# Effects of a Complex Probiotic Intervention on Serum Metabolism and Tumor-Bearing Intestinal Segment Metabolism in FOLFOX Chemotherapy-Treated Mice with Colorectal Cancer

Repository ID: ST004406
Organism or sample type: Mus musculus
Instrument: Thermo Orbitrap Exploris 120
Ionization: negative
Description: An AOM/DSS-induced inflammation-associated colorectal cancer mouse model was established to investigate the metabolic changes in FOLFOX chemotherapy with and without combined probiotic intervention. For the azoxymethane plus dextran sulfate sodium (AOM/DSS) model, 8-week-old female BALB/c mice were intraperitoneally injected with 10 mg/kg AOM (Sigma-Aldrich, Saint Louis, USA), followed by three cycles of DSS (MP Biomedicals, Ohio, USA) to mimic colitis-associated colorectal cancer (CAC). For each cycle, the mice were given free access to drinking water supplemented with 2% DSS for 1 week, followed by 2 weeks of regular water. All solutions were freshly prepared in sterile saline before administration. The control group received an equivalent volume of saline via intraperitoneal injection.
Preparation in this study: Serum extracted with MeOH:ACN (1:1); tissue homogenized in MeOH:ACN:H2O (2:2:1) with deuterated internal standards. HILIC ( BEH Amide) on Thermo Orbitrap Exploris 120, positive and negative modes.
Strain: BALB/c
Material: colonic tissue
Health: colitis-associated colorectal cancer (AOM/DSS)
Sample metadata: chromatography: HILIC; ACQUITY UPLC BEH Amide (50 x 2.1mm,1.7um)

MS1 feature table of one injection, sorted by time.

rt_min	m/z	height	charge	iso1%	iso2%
3.42	856.941	9.4e4	-	-	-
3.42	846.941	9.2e4	-	-	-
3.42	676.961	8.7e4	-	-	-
3.42	763.460	8.3e4	-	-	-
3.42	723.444	8.1e4	-	-	-
3.43	121.029	1.0e6	-	-	-
3.43	586.972	7.6e5	-	-	-
3.43	557.951	6.4e5	-	-	-
3.43	524.965	5.6e5	-	-	-
3.43	638.945	5.4e5	-	-	-
3.43	615.990	4.1e5	1	22	-
3.43	249.996	3.1e5	-	-	-
3.43	316.042	2.8e5	-	-	-
3.43	671.931	2.6e5	-	-	-
3.43	566.468	2.2e5	-	-	-
3.43	587.473	2.1e5	-	-	-
3.43	688.974	2.0e5	-	-	-
3.43	558.452	1.7e5	-	-	-
3.43	145.970	1.6e5	-	-	-
3.43	860.992	1.5e5	-	-	-
3.43	611.435	1.5e5	2	49	-
3.43	681.456	1.4e5	-	-	-
3.43	740.974	1.4e5	-	-	-
3.43	693.437	1.3e5	-	-	-
3.43	576.971	1.2e5	-	-	-
3.43	641.440	1.2e5	-	-	-
3.43	734.929	1.1e5	-	-	-
3.43	635.961	9.5e4	-	-	-
3.43	623.414	8.8e4	-	-	-
3.43	670.462	8.5e4	-	-	-
3.44	704.916	5.5e5	1	22	-
3.44	622.914	5.4e5	-	-	-
3.44	868.922	2.8e5	1	29	-
3.44	528.930	2.7e5	-	-	-
3.44	556.942	2.6e5	-	-	-
3.44	540.911	2.5e5	-	-	-
3.44	546.472	2.2e5	2	33	-
3.44	675.896	2.1e5	-	-	-
3.44	475.948	1.8e5	-	-	-
3.44	662.906	1.7e5	-	-	-
3.44	329.986	1.7e5	-	-	-
3.44	892.883	1.3e5	-	-	-
3.44	908.913	1.3e5	1	71	-
3.44	626.936	1.2e5	-	-	-
3.44	202.082	1.2e5	-	-	-
3.44	724.914	1.1e5	-	-	-
3.44	369.979	1.1e5	-	-	-
3.44	648.471	1.1e5	-	-	-
3.44	629.460	1.0e5	-	-	-
3.44	665.401	9.9e4	-	-	-
3.44	679.918	9.6e4	-	-	-
3.44	624.402	9.6e4	-	-	-
3.44	600.439	9.5e4	-	-	-
3.44	597.914	9.1e4	-	-	-
3.44	700.921	8.8e4	-	-	-
3.45	658.972	2.8e5	-	-	-
3.45	599.454	2.1e5	-	-	-
3.45	565.938	1.6e5	-	-	-
3.45	578.449	1.5e5	-	-	-
3.45	607.470	1.5e5	-	-	-
3.45	822.977	1.4e5	-	-	-
3.45	585.934	1.4e5	-	-	-
3.45	634.894	1.3e5	-	-	-
3.45	227.066	1.1e5	-	-	-
3.45	682.936	9.0e4	-	-	-
3.45	655.957	8.8e4	-	-	-
3.45	652.927	8.4e4	-	-	-
3.46	101.980	4.7e5	-	-	-
3.46	634.035	1.9e5	-	-	-
3.46	309.039	1.3e5	-	-	-
3.46	232.093	1.2e5	-	-	-
3.46	653.421	1.1e5	-	-	-
3.46	577.918	1.1e5	-	-	-
3.46	614.956	1.0e5	-	-	-
3.46	688.940	9.5e4	-	-	-
3.46	620.436	8.7e4	-	-	-
3.47	341.107	1.1e6	1	12	-
3.47	74.024	9.8e5	-	-	-
3.47	401.128	6.6e5	-	-	-
3.47	305.044	5.0e5	-	-	-
3.47	404.103	4.5e5	-	-	-
3.47	483.131	3.0e5	-	-	-
3.47	429.992	2.0e5	-	-	-
3.47	565.134	1.8e5	-	-	-
3.47	696.930	1.7e5	-	-	-
3.47	606.939	1.6e5	-	-	-
3.47	712.964	1.2e5	-	-	-
3.47	594.958	1.1e5	-	-	-
3.47	647.940	1.1e5	-	-	-
3.47	567.004	1.0e5	-	-	-
3.47	818.925	8.6e4	-	-	-
3.47	836.975	8.3e4	-	-	-
3.48	116.928	2.4e5	-	-	-
3.48	614.928	1.9e5	-	-	-
3.48	161.056	1.4e5	-	-	-
3.48	654.920	1.2e5	-	-	-
3.48	544.933	1.1e5	-	-	-
3.48	126.904	9.3e4	-	-	-
3.48	860.936	8.6e4	-	-	-
3.49	200.053	2.6e5	-	-	-
3.49	413.960	1.9e5	-	-	-
3.49	577.969	1.8e5	-	-	-
3.49	511.994	1.6e5	-	-	-
3.49	717.003	1.3e5	1	44	-
3.49	532.926	1.2e5	-	-	-
3.49	524.937	1.1e5	-	-	-
3.49	535.956	1.1e5	-	-	-
3.49	618.920	1.0e5	-	-	-
3.49	610.967	8.4e4	-	-	-
3.51	590.965	4.3e5	1	17	-
3.51	508.963	4.3e5	-	-	-
3.51	389.999	3.1e5	-	-	-
3.51	472.002	2.8e5	-	-	-
3.51	495.964	2.2e5	-	-	-
3.51	218.077	1.4e5	-	-	-
3.51	545.013	1.4e5	-	-	-
3.51	778.934	1.2e5	-	-	-
3.51	553.957	1.1e5	-	-	-
3.51	650.977	1.0e5	-	-	-
3.51	86.024	1.0e5	-	-	-
3.51	659.974	8.6e4	-	-	-
3.51	314.100	8.2e4	-	-	-
3.52	101.024	9.9e5	-	-	-
3.52	150.030	6.5e5	-	-	-
3.52	320.055	3.2e5	-	-	-
3.52	194.905	2.7e5	-	-	-
3.52	301.043	2.1e5	-	-	-
3.52	105.037	1.9e5	-	-	-
3.52	248.998	1.2e5	-	-	-
3.52	204.033	1.1e5	-	-	-
3.52	554.006	1.0e5	-	-	-
3.52	611.039	9.7e4	-	-	-
3.52	799.005	9.0e4	-	-	-
3.52	720.890	8.8e4	-	-	-
3.52	568.974	8.6e4	-	-	-
3.52	273.119	8.2e4	-	-	-
3.53	635.000	1.5e5	1	45	-
3.53	302.947	1.2e5	-	-	-
3.53	446.962	1.1e5	-	-	-
3.53	453.953	1.0e5	-	-	-
3.53	552.997	8.3e4	-	-	-
3.54	299.100	4.2e5	-	-	-
3.54	225.064	4.1e5	-	-	-
3.54	203.028	3.4e5	-	-	-
3.54	384.949	1.6e5	-	-	-
3.54	331.957	1.2e5	-	-	-
3.55	249.046	4.3e5	-	-	-
3.55	167.043	3.8e5	-	-	-
3.55	579.037	2.3e5	1	24	-
3.55	661.040	2.0e5	-	-	-
3.55	347.989	1.9e5	-	-	-
3.55	497.034	1.4e5	-	-	-
3.55	637.078	1.4e5	-	-	-
3.55	371.041	1.3e5	-	-	-
3.55	743.042	1.3e5	-	-	-
3.55	683.022	1.1e5	-	-	-
3.55	202.083	1.1e5	-	-	-
3.56	227.064	1.2e6	1	9	-
3.56	391.070	4.6e5	1	10	-
3.56	473.073	4.0e5	-	-	-
3.56	413.052	3.5e5	-	-	-
3.56	426.960	3.4e5	-	-	-
3.56	309.067	3.1e5	-	-	-
3.56	495.054	2.9e5	-	-	-
3.56	447.033	2.7e5	1	26	19
3.56	102.056	2.4e5	-	-	-
3.56	555.076	2.1e5	1	21	-
3.56	236.004	2.1e5	-	-	-
3.56	529.036	1.8e5	-	-	-
3.56	577.057	1.6e5	-	-	-
3.56	148.970	1.4e5	-	-	-
3.56	307.996	1.2e5	-	-	-
3.56	528.965	9.9e4	-	-	-
3.57	71.014	1.1e6	-	-	-
3.57	346.053	3.1e5	-	-	-
3.57	463.010	2.1e5	1	16	-
3.57	381.007	2.1e5	-	-	-
3.57	278.986	9.2e4	-	-	-
3.57	225.994	8.6e4	-	-	-
3.57	289.039	8.6e4	-	-	-
3.57	162.939	8.4e4	-	-	-
3.59	262.954	3.2e5	-	-	-
3.59	259.104	1.9e5	-	-	-
3.59	308.097	1.9e5	-	-	-
3.59	154.947	1.7e5	-	-	-
3.59	364.960	1.3e5	-	-	-
3.59	245.113	1.2e5	-	-	-
3.59	429.024	1.0e5	-	-	-
3.60	279.035	3.7e5	-	-	-
3.60	365.030	3.0e5	-	-	-
3.60	282.010	1.6e5	-	-	-
3.61	230.039	1.2e6	-	-	-
3.61	145.050	3.0e5	-	-	-
3.61	302.044	1.4e5	-	-	-
3.61	445.130	1.2e5	-	-	-
3.61	313.112	1.1e5	-	-	-
3.62	188.067	2.5e5	-	-	-
3.62	243.061	1.1e5	-	-	-
3.62	211.083	8.6e4	-	-	-
3.63	189.012	8.1e5	-	-	-
3.63	186.038	3.7e5	-	-	-
3.63	172.957	2.6e5	-	-	-
3.63	213.048	2.5e5	-	-	-
3.63	235.953	2.1e5	-	-	-
3.63	282.957	1.8e5	-	-	-
3.63	377.054	8.9e4	-	-	-
3.63	178.972	8.5e4	-	-	-
3.64	77.054	1.9e5	-	-	-
3.64	231.098	1.4e5	-	-	-
3.64	459.057	9.4e4	-	-	-
3.64	235.030	9.1e4	-	-	-
3.64	277.999	8.4e4	-	-	-
3.65	254.014	6.5e5	1	7	-
3.65	283.028	4.2e5	-	-	-
3.65	368.009	3.6e5	-	-	-
3.65	131.034	3.4e5	-	-	-
3.65	346.028	3.0e5	-	-	-
3.65	286.006	2.3e5	-	-	-
3.65	450.011	2.1e5	-	-	-
3.65	282.035	1.9e5	-	-	-
3.65	204.004	1.5e5	-	-	-
3.65	532.015	1.3e5	-	-	-
3.65	201.996	1.2e5	-	-	-
3.65	432.046	1.0e5	-	-	-
3.65	220.944	1.0e5	-	-	-
3.65	208.985	8.8e4	-	-	-
3.66	188.056	8.9e5	-	-	-
3.66	264.024	4.9e5	-	-	-
3.66	216.023	4.6e5	-	-	-
3.66	215.032	3.4e5	-	-	-
3.66	324.049	3.3e5	-	-	-
3.66	266.999	3.2e5	-	-	-
3.66	76.039	2.6e5	-	-	-
3.66	495.168	2.4e5	-	-	-
3.66	120.029	1.5e5	-	-	-
3.68	161.045	1.1e6	1	6	-
3.68	480.121	1.1e6	1	16	-
3.68	311.108	6.5e5	-	-	-
3.68	298.113	4.5e5	-	-	-
3.68	362.084	4.4e5	-	-	-
3.68	420.100	4.4e5	-	-	-
3.68	99.008	4.2e5	-	-	-
3.68	274.990	3.3e5	-	-	-
3.68	317.001	3.0e5	-	-	-
3.68	193.034	2.6e5	-	-	-
3.68	504.082	2.4e5	-	-	-
3.68	521.126	2.4e5	-	-	-
3.68	401.092	2.1e5	-	-	-
3.68	496.095	2.1e5	-	-	-
3.68	164.011	2.0e5	-	-	-
3.68	484.165	1.9e5	-	-	-
3.68	502.102	1.7e5	-	-	-
3.68	330.058	1.5e5	-	-	-
3.68	483.095	1.4e5	-	-	-
3.68	540.129	1.4e5	-	-	-
3.68	234.998	1.3e5	-	-	-
3.68	267.071	1.3e5	-	-	-
3.68	356.993	1.2e5	-	-	-
3.68	336.048	1.2e5	-	-	-
3.68	361.026	1.1e5	-	-	-
3.68	422.079	1.0e5	-	-	-
3.68	470.150	9.3e4	-	-	-
3.68	482.100	9.1e4	-	-	-
3.69	402.163	4.6e5	-	-	-
3.69	414.092	4.1e5	-	-	-
3.69	400.097	3.9e5	-	-	-
3.69	338.097	3.8e5	-	-	-
3.69	123.902	3.2e5	-	-	-
3.69	439.123	3.0e5	-	-	-
3.69	279.024	2.3e5	-	-	-
3.69	458.125	2.0e5	1	29	-
3.69	671.193	1.9e5	-	-	-
3.69	996.303	1.8e5	-	-	-
3.69	125.900	1.6e5	-	-	-
3.69	127.051	1.5e5	-	-	-
3.69	645.249	1.5e5	-	-	-
3.69	994.323	1.0e5	-	-	-
3.69	738.225	9.7e4	-	-	-
3.69	934.305	8.8e4	-	-	-
3.70	595.199	1.0e6	1	21	-
3.70	657.198	1.0e6	1	30	6
3.70	914.299	6.7e5	1	50	-
3.70	318.094	6.7e5	-	-	-
3.70	1087.421	5.9e5	-	-	-
3.70	513.196	5.5e5	1	20	-
3.70	912.322	5.5e5	1	35	-
3.70	575.196	5.4e5	-	-	-
3.70	576.192	5.2e5	-	-	-
3.70	597.178	4.6e5	1	28	-
3.70	256.094	4.4e5	-	-	-
3.70	852.301	3.9e5	1	33	-
3.70	155.020	3.9e5	-	-	-
3.70	195.050	3.8e5	-	-	-
3.70	197.021	3.5e5	-	-	-
3.70	1027.400	3.1e5	-	-	-
3.70	388.147	2.7e5	-	-	-
3.70	770.298	2.6e5	-	-	-
3.70	611.172	2.3e5	-	-	-
3.70	361.136	2.3e5	-	-	-
3.70	854.278	2.0e5	-	-	-
3.70	257.042	1.8e5	-	-	-
3.70	659.264	1.8e5	-	-	-
3.70	659.174	1.7e5	-	-	-
3.70	492.099	1.6e5	-	-	-
3.70	714.235	1.6e5	1	54	-
3.70	192.987	1.5e5	-	-	-
3.70	153.990	1.3e5	-	-	-
3.70	868.274	1.3e5	-	-	-
3.70	673.171	1.3e5	1	43	-
3.70	971.340	1.2e5	-	-	-
3.70	998.283	1.1e5	-	-	-
3.70	936.282	8.6e4	-	-	-
3.70	114.936	8.5e4	-	-	-
3.71	818.282	5.0e5	-	-	-
3.71	396.081	3.9e5	-	-	-
3.71	299.016	3.7e5	-	-	-
3.71	623.194	3.0e5	-	-	-
3.71	541.191	2.7e5	-	-	-
3.71	354.071	2.6e5	-	-	-
3.71	231.059	2.3e5	-	-	-
3.71	272.085	2.3e5	-	-	-
3.71	113.035	2.1e5	-	-	-
3.71	154.061	1.9e5	-	-	-
3.71	130.050	1.8e5	-	-	-
3.71	114.019	1.8e5	-	-	-
3.71	267.024	1.6e5	-	-	-
3.71	798.293	1.4e5	-	-	-
3.71	258.070	1.4e5	-	-	-
3.71	882.274	1.2e5	-	-	-
3.71	625.173	1.2e5	-	-	-
3.71	292.071	1.0e5	-	-	-
3.71	270.037	9.8e4	-	-	-
3.71	314.027	9.5e4	-	-	-
3.71	562.176	8.2e4	-	-	-
3.72	301.032	4.5e5	-	-	-
3.72	284.089	4.5e5	-	-	-
3.72	563.173	2.9e5	-	-	-
3.72	305.074	2.2e5	-	-	-
3.72	436.074	2.0e5	-	-	-
3.72	384.102	1.7e5	-	-	-
3.72	220.982	1.5e5	-	-	-
3.72	269.005	1.3e5	-	-	-
3.72	301.116	1.0e5	-	-	-
3.72	138.979	1.0e5	-	-	-
3.72	256.979	9.6e4	-	-	-
3.72	255.983	9.1e4	-	-	-
3.73	553.152	9.8e5	-	-	-
3.73	457.134	6.9e5	-	-	-
3.73	152.995	2.0e5	-	-	-
3.73	209.045	1.2e5	-	-	-
3.74	378.053	1.0e6	1	11	-
3.74	147.029	5.9e5	-	-	-
3.74	425.129	5.5e5	-	-	-
3.74	533.088	4.8e5	1	26	-
3.74	708.186	4.7e5	-	-	-
3.74	135.980	4.2e5	-	-	-
3.74	236.029	4.1e5	-	-	-
3.74	686.205	3.2e5	-	-	-
3.74	460.057	2.8e5	-	-	-
3.74	662.166	2.5e5	-	-	-
3.74	394.027	2.5e5	-	-	-
3.74	507.132	2.4e5	-	-	-
3.74	217.045	2.4e5	-	-	-
3.74	556.127	2.0e5	-	-	-
3.74	615.090	1.8e5	-	-	-
3.74	319.042	1.6e5	-	-	-
3.74	431.142	1.5e5	-	-	-
3.74	215.045	1.3e5	-	-	-
3.74	694.170	1.2e5	-	-	-
3.74	318.032	1.1e5	-	-	-
3.74	241.046	1.1e5	-	-	-
3.74	400.035	9.2e4	-	-	-
3.74	411.112	9.2e4	-	-	-
3.74	523.106	8.9e4	-	-	-
3.74	416.008	8.6e4	-	-	-
3.74	476.030	8.3e4	-	-	-
3.74	404.088	8.2e4	-	-	-
3.75	403.147	7.8e5	1	14	-
3.75	666.140	5.4e5	-	-	-
3.75	688.121	5.4e5	-	-	-
3.75	640.184	4.4e5	-	-	-
3.75	227.043	4.2e5	-	-	-
3.75	467.058	3.9e5	-	-	-
3.75	305.043	3.8e5	-	-	-
3.75	361.100	3.2e5	-	-	-
3.75	261.072	2.7e5	-	-	-
3.75	636.092	2.6e5	-	-	-
3.75	536.062	2.5e5	-	-	-
3.75	312.024	2.4e5	-	-	-
3.75	409.161	2.4e5	-	-	-
3.75	549.061	2.1e5	1	43	-
3.75	626.133	2.0e5	-	-	-
3.75	556.162	1.5e5	-	-	-
3.75	389.129	1.4e5	-	-	-
3.75	316.053	1.2e5	-	-	-
3.75	230.066	1.2e5	-	-	-
3.75	372.037	8.4e4	-	-	-
3.75	569.069	8.3e4	-	-	-
3.77	128.035	1.2e6	1	5	-
3.77	389.096	9.4e5	-	-	-
